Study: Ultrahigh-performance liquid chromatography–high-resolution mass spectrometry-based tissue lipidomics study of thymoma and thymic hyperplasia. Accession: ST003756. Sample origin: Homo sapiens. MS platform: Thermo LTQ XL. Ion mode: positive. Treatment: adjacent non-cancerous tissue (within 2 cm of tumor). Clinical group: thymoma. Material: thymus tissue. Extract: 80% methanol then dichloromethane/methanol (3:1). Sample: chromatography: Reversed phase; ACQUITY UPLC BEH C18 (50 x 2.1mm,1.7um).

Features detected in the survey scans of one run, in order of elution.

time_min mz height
16.11 740.676 6.0e4
16.11 894.810 1.6e4
16.11 813.636 1.4e4
16.11 471.414 5.3e3
16.12 823.678 4.3e4
16.12 839.651 2.8e4
16.12 797.662 2.3e4
16.12 941.697 8.5e3
16.12 882.749 7.4e3
16.12 273.494 6.6e3
16.14 865.668 3.7e4
16.14 921.829 1.1e4
16.14 821.725 9.9e3
16.14 836.733 8.2e3
16.15 849.693 5.1e4
16.15 163.003 1.5e4
16.15 796.728 7.0e3
16.15 795.711 6.7e3
16.15 1030.821 6.0e3
16.15 1007.821 5.6e3
16.15 119.089 5.6e3
16.15 384.377 5.4e3
16.15 168.123 5.4e3
16.17 163.115 8.6e3
16.17 901.794 8.0e3
16.17 229.199 7.0e3
16.17 190.106 5.2e3
16.18 384.357 3.0e4
16.18 920.826 2.3e4
16.18 121.120 1.3e4
16.18 800.657 8.0e3
16.18 385.340 7.9e3
16.18 870.694 7.6e3
16.18 801.663 7.2e3
16.18 473.394 6.6e3
16.18 805.710 6.1e3
16.18 857.741 5.2e3
16.20 897.806 5.3e4
16.20 940.795 1.1e4
16.20 429.416 1.1e4
